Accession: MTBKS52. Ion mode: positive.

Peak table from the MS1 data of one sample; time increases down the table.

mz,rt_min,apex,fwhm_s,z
457.331,14.98,1.2e1,7,-
338.326,14.99,2.0e1,3,-
678.654,14.99,1.7e1,2,-
100.958,14.99,1.1e1,7,-
453.780,15.00,2.8e1,5,-
552.519,15.00,2.5e1,3,-
606.573,15.00,2.2e1,6,-
506.457,15.00,1.9e1,3,-
685.102,15.00,1.1e1,6,-
583.586,15.00,1.0e1,5,-
172.981,15.00,8.1e0,5,-
185.999,15.00,8.1e0,3,-
284.909,15.01,3.5e1,4,-
538.513,15.01,2.2e1,4,-
286.907,15.01,1.8e1,4,-
142.985,15.02,3.2e1,8,-
311.250,15.02,3.1e1,3,-
282.273,15.02,2.6e1,4,-
618.592,15.02,1.9e1,5,-
113.967,15.02,1.9e1,5,-
224.988,15.02,9.1e0,5,-
682.166,15.02,9.1e0,5,-
516.439,15.02,9.1e0,4,-
145.951,15.03,4.1e1,6,-
165.990,15.03,3.0e1,5,-
594.569,15.03,2.4e1,8,-
112.085,15.03,1.7e1,4,-
582.587,15.03,1.6e1,3,-
186.978,15.04,5.5e1,7,-
302.974,15.04,3.3e1,3,-
354.337,15.04,1.3e1,4,-
453.769,15.04,3.0e1,4,-
596.598,15.04,2.4e1,20,-
641.108,15.04,2.1e1,5,-
536.506,15.05,2.6e1,4,-
543.196,15.05,2.6e1,8,-
524.495,15.05,2.1e1,5,-
607.583,15.05,1.7e1,7,-
284.906,15.06,5.0e1,9,1
508.473,15.06,3.0e1,5,1
522.485,15.06,2.6e1,5,-
100.961,15.06,2.4e1,8,-
286.897,15.06,2.2e1,9,-
291.613,15.06,1.4e1,3,-
111.683,15.06,1.2e1,4,-
640.562,15.06,9.1e0,5,-
182.959,15.07,5.5e1,11,-
336.314,15.07,2.3e1,3,-
182.184,15.07,1.8e1,9,-
497.478,15.07,1.6e1,5,-
690.662,15.07,1.5e1,9,-
483.250,15.07,1.3e1,4,-
609.592,15.07,1.2e1,6,-
658.601,15.08,1.8e1,3,-
302.895,15.08,1.7e1,4,-
110.016,15.09,2.5e1,15,-
580.190,15.09,1.5e1,5,-
507.466,15.09,1.5e1,4,-
187.974,15.09,1.3e1,3,-
564.532,15.09,2.9e1,9,-
534.492,15.09,2.5e1,9,-
549.495,15.09,1.7e1,8,-
597.614,15.09,1.5e1,5,-
527.521,15.09,1.2e1,6,-
552.531,15.10,3.8e1,4,-
548.502,15.10,2.9e1,14,-
485.268,15.10,2.3e1,4,-
656.582,15.10,1.6e1,9,-
530.329,15.10,8.1e0,4,-
142.989,15.11,4.1e1,10,-
156.991,15.11,1.9e1,4,-
542.203,15.11,1.8e1,4,-
605.554,15.11,1.3e1,4,-
626.577,15.11,1.2e1,3,-
636.624,15.12,3.3e1,5,-
716.693,15.12,1.2e1,4,-
715.188,15.12,1.1e1,4,-
692.686,15.12,1.0e1,4,-
113.079,15.12,1.0e1,4,-
594.570,15.13,3.0e1,4,-
468.455,15.13,1.1e1,3,-
165.988,15.14,4.0e1,7,-
550.518,15.14,3.2e1,6,-
590.549,15.14,2.9e1,17,1
114.014,15.14,2.9e1,18,-
244.882,15.14,1.9e1,6,-
600.506,15.14,1.8e1,3,-
470.467,15.14,1.7e1,9,-
380.330,15.14,1.5e1,3,-
642.589,15.14,1.2e1,7,-
592.560,15.15,3.1e1,4,1
540.532,15.15,2.7e1,4,-
449.259,15.15,2.3e1,6,-
466.414,15.15,2.0e1,6,-
641.126,15.15,1.4e1,3,-
581.211,15.15,1.2e1,4,-
111.279,15.15,1.2e1,15,-
102.505,15.15,1.1e1,8,-
101.506,15.15,4.4e1,39,-
223.989,15.15,3.4e1,5,-
538.531,15.15,3.3e1,4,-
556.550,15.15,1.3e1,4,-
457.336,15.15,1.3e1,5,-
186.980,15.16,5.0e1,3,-
138.977,15.16,3.7e1,11,-
676.658,15.16,2.5e1,9,-
117.958,15.16,2.5e1,15,-
630.576,15.16,2.1e1,6,-
616.567,15.16,2.1e1,3,-
101.964,15.16,1.8e1,19,-
137.964,15.16,1.3e1,5,-
520.471,15.17,2.6e1,5,-
113.964,15.17,1.9e1,5,-
102.125,15.17,1.9e1,5,-
525.505,15.17,1.7e1,5,-
518.470,15.17,1.6e1,3,-
635.630,15.17,1.5e1,5,-
445.303,15.17,1.4e1,3,-
245.880,15.18,4.6e1,6,-
594.587,15.18,3.0e1,8,-
482.446,15.18,2.5e1,4,-
687.636,15.18,1.0e1,4,-
654.559,15.18,1.0e1,3,-
105.950,15.18,8.2e0,3,-
706.596,15.18,6.3e0,5,-
101.008,15.19,4.1e1,34,-
453.771,15.19,4.0e1,4,-
634.608,15.19,2.4e1,5,-
302.977,15.19,2.2e1,6,-
553.542,15.19,2.1e1,4,-
125.972,15.19,1.4e1,3,-
113.519,15.19,1.4e1,8,-
508.463,15.20,3.4e1,5,-
535.501,15.20,1.9e1,9,-
182.191,15.20,1.5e1,7,-
258.894,15.20,1.2e1,8,-
645.601,15.20,1.1e1,3,-
522.492,15.20,3.4e1,10,-
674.628,15.20,2.7e1,8,-
650.635,15.20,2.3e1,2,-
146.982,15.20,2.3e1,6,-
103.955,15.20,2.0e1,6,-
633.614,15.20,1.4e1,4,-
928.209,15.20,1.2e1,8,-
182.962,15.21,5.9e1,8,-
314.272,15.21,3.6e1,15,-
562.513,15.21,3.2e1,6,-
494.446,15.21,3.1e1,5,-
507.466,15.21,1.0e1,7,-
548.505,15.22,3.4e1,3,-
182.186,15.22,2.0e1,6,-
468.446,15.22,1.6e1,5,-
453.779,15.23,5.0e1,9,-
588.527,15.23,3.1e1,5,-
381.194,15.23,1.5e1,3,-
566.562,15.24,3.5e1,4,-
620.598,15.24,3.2e1,5,-
114.016,15.24,3.1e1,8,-
568.555,15.24,3.0e1,3,-
648.602,15.24,2.3e1,4,-
117.956,15.24,2.1e1,3,-
715.173,15.24,1.5e1,4,-
246.883,15.24,1.3e1,5,-
500.502,15.24,1.1e1,7,-
564.536,15.25,3.9e1,8,-
580.568,15.25,3.6e1,7,-
574.521,15.25,3.3e1,13,-
656.600,15.25,1.6e1,5,-
508.473,15.25,3.0e1,12,1
117.960,15.25,2.5e1,7,-
558.484,15.25,2.4e1,8,-
498.490,15.25,2.2e1,8,-
595.588,15.25,2.0e1,4,-
142.987,15.26,4.0e1,9,-
510.495,15.26,3.6e1,7,-
644.581,15.26,2.5e1,4,-
583.567,15.26,1.3e1,5,-
357.255,15.26,1.3e1,4,-
630.587,15.27,2.4e1,8,-
546.481,15.27,2.3e1,5,-
649.621,15.27,2.3e1,5,-
514.509,15.27,1.7e1,5,-
553.523,15.27,1.7e1,4,-
137.967,15.27,1.1e1,7,-
570.568,15.27,1.0e1,5,-
284.904,15.28,4.3e1,17,-
223.989,15.28,4.1e1,9,-
506.459,15.28,2.0e1,6,-
145.956,15.29,5.8e1,4,-
580.552,15.29,4.1e1,8,-
622.618,15.29,3.2e1,6,-
548.499,15.29,2.9e1,3,-
650.640,15.29,2.3e1,4,-
619.581,15.29,2.1e1,9,-
511.493,15.29,2.0e1,7,-
470.457,15.29,1.6e1,4,-
245.875,15.30,4.2e1,7,-
496.477,15.30,3.0e1,6,-
636.622,15.30,2.9e1,6,-
602.548,15.30,2.8e1,5,-
596.593,15.30,2.3e1,4,-
678.662,15.30,2.1e1,10,-
244.887,15.30,2.0e1,5,-
185.983,15.30,1.8e1,9,-
138.983,15.31,3.1e1,6,-
256.908,15.31,1.6e1,5,-
631.581,15.31,1.6e1,8,-
112.086,15.31,1.4e1,8,-
413.252,15.31,1.2e1,4,-
111.974,15.31,1.1e1,4,-
467.264,15.31,3.1e1,3,-
532.486,15.31,2.6e1,6,-
593.567,15.31,2.1e1,3,-
518.457,15.31,2.0e1,5,-
603.535,15.31,1.9e1,3,-
621.604,15.32,2.9e1,4,-
520.472,15.32,2.7e1,2,-
449.260,15.32,2.4e1,4,-
637.627,15.32,2.0e1,5,-
110.017,15.32,1.9e1,4,-
443.316,15.32,1.6e1,6,-
566.543,15.33,4.3e1,5,-
578.544,15.33,3.8e1,12,-
485.278,15.33,2.5e1,7,-
100.956,15.33,2.2e1,11,-
551.516,15.33,2.1e1,6,-
523.483,15.33,1.9e1,6,-
661.637,15.33,1.5e1,6,-
580.564,15.34,4.5e1,13,-
576.534,15.34,4.1e1,18,-
562.525,15.34,3.5e1,9,-
594.577,15.34,3.2e1,8,-
114.013,15.34,3.0e1,11,-
676.655,15.34,2.3e1,7,-
570.475,15.34,1.9e1,5,-
436.372,15.34,1.2e1,5,-
583.228,15.34,1.2e1,4,-
552.529,15.35,4.1e1,10,-
606.591,15.35,3.6e1,10,-
165.990,15.35,3.4e1,9,-
182.188,15.35,2.0e1,4,-
746.569,15.35,9.1e0,2,-
648.615,15.36,3.2e1,8,-
635.602,15.36,2.1e1,5,-
539.526,15.36,2.0e1,11,-
541.542,15.36,1.8e1,4,-
136.021,15.36,1.5e1,5,-
117.959,15.37,2.7e1,3,-
674.646,15.37,2.3e1,5,-
602.556,15.37,2.3e1,6,-
651.627,15.37,1.9e1,4,-
611.614,15.37,1.7e1,9,-
857.503,15.37,1.1e1,7,-
616.561,15.38,3.2e1,8,-
496.463,15.38,2.8e1,4,-
482.444,15.38,2.4e1,4,-
637.616,15.38,2.2e1,5,-
533.464,15.38,1.3e1,4,-
608.598,15.39,3.6e1,3,-
480.443,15.39,2.0e1,4,-
124.962,15.39,1.7e1,11,-
613.514,15.39,1.1e1,4,-
481.303,15.40,2.4e1,5,-
313.910,15.40,1.5e1,8,-
185.986,15.40,1.1e1,4,-
125.973,15.40,1.0e1,5,-
456.435,15.40,9.2e0,6,-
524.499,15.41,4.0e1,10,-
677.660,15.41,1.5e1,6,-
484.468,15.42,3.4e1,9,-
658.601,15.42,2.6e1,6,-
535.499,15.42,1.9e1,5,-
657.597,15.42,1.9e1,6,-
861.436,15.42,1.6e1,4,-
492.442,15.42,1.5e1,5,-
385.291,15.42,1.4e1,5,-
105.956,15.42,7.9e0,7,-
142.992,15.42,3.5e1,7,-
650.639,15.42,3.1e1,4,-
338.338,15.42,2.6e1,7,-
498.487,15.42,2.4e1,9,1
556.435,15.42,9.1e0,6,-
566.545,15.43,3.9e1,4,-
605.555,15.43,2.8e1,4,-
482.464,15.43,1.6e1,4,-
137.965,15.43,1.4e1,7,-
113.514,15.43,1.3e1,5,-
182.958,15.44,5.0e1,7,-
526.518,15.44,3.5e1,4,-
100.954,15.44,2.7e1,3,-
537.506,15.44,2.3e1,7,-
927.195,15.44,1.6e1,4,-
536.510,15.45,4.6e1,19,-
592.563,15.45,4.3e1,7,-
138.977,15.45,2.9e1,13,-
609.604,15.45,2.6e1,4,-
591.554,15.45,2.6e1,5,-
572.500,15.45,2.6e1,5,-
628.579,15.45,2.0e1,4,-
626.625,15.45,2.0e1,4,-
732.715,15.45,1.2e1,7,-
539.194,15.45,9.1e0,3,-
620.595,15.46,5.4e1,8,1
578.540,15.46,5.2e1,7,-
594.577,15.46,4.9e1,3,-
546.490,15.46,3.3e1,12,-
637.633,15.46,2.8e1,3,-
541.520,15.46,2.1e1,3,-
506.451,15.46,1.8e1,4,-
570.463,15.46,1.2e1,4,-
217.101,15.46,9.1e0,6,-
648.633,15.47,3.3e1,3,-
605.396,15.47,7.4e0,5,-
562.517,15.47,5.1e1,15,-
578.549,15.47,4.7e1,8,-
567.547,15.47,2.6e1,5,-
715.182,15.47,2.2e1,13,-
498.497,15.47,2.1e1,5,-
643.589,15.47,1.8e1,6,-
167.986,15.47,1.5e1,7,-
673.634,15.47,1.4e1,4,-
223.986,15.48,4.2e1,24,-
508.262,15.48,3.2e1,3,-
593.570,15.48,3.0e1,9,-
539.513,15.48,2.3e1,3,-
589.528,15.48,2.0e1,13,-
371.262,15.48,1.5e1,4,-
182.963,15.49,5.3e1,6,-
145.954,15.49,4.4e1,14,-
494.804,15.49,1.8e1,14,-
341.899,15.49,1.0e1,6,-
662.635,15.50,3.2e1,5,1
581.559,15.50,2.6e1,7,-
256.910,15.50,2.1e1,5,-
928.239,15.50,1.5e1,6,-
451.782,15.50,1.5e1,3,-
552.539,15.51,5.0e1,15,-
623.606,15.51,2.5e1,6,-
692.659,15.51,2.2e1,6,-
597.589,15.51,2.0e1,4,-
525.504,15.51,1.9e1,8,-
117.958,15.51,1.8e1,5,-
604.567,15.52,4.1e1,4,-
610.608,15.52,3.4e1,8,-
532.474,15.52,2.3e1,8,-
689.639,15.52,1.4e1,3,-
401.280,15.52,1.4e1,4,-
706.695,15.52,1.4e1,5,-
529.235,15.52,1.3e1,3,-
101.962,15.52,1.1e1,5,-
186.976,15.53,5.7e1,6,-
606.582,15.53,4.4e1,9,-
661.632,15.53,2.4e1,4,-
617.566,15.53,2.1e1,4,-
547.476,15.53,1.8e1,5,-
702.663,15.53,1.8e1,5,-
556.574,15.53,1.6e1,3,-
663.447,15.53,1.1e1,4,-
534.489,15.53,4.1e1,38,-
614.549,15.53,2.9e1,5,-
551.521,15.53,2.9e1,11,-
577.537,15.53,2.5e1,4,-
589.536,15.53,2.2e1,5,-
637.619,15.53,2.2e1,5,-
513.495,15.53,2.1e1,6,-
594.566,15.54,5.2e1,4,-
648.612,15.54,3.8e1,9,-
609.598,15.54,3.0e1,5,-
520.469,15.54,2.9e1,4,1
146.982,15.54,2.9e1,4,-
603.561,15.54,2.7e1,7,-
100.959,15.54,2.6e1,5,-
659.606,15.54,1.8e1,5,-
112.082,15.54,1.4e1,9,-
564.539,15.55,5.7e1,11,-
552.532,15.55,5.3e1,4,-
672.616,15.55,2.9e1,8,-
647.606,15.55,2.6e1,7,-
927.226,15.55,2.1e1,9,-
511.482,15.55,2.0e1,8,-
542.471,15.55,1.9e1,5,-
544.480,15.55,1.6e1,7,-
241.885,15.55,1.5e1,7,-
497.466,15.55,1.2e1,5,-
621.600,15.56,2.8e1,7,-
595.586,15.56,2.6e1,6,-
567.555,15.56,2.3e1,3,-
856.499,15.56,1.5e1,7,-
554.544,15.57,4.9e1,4,-
610.601,15.57,4.1e1,4,-
496.479,15.57,3.8e1,5,-
482.461,15.57,3.6e1,3,-
565.534,15.57,2.9e1,9,-
339.336,15.57,2.1e1,5,-
716.671,15.57,1.5e1,4,-
112.082,15.57,1.4e1,9,-
136.017,15.57,1.4e1,14,-
201.971,15.57,9.2e0,4,-
115.966,15.58,3.7e1,6,-
519.456,15.58,2.2e1,4,-
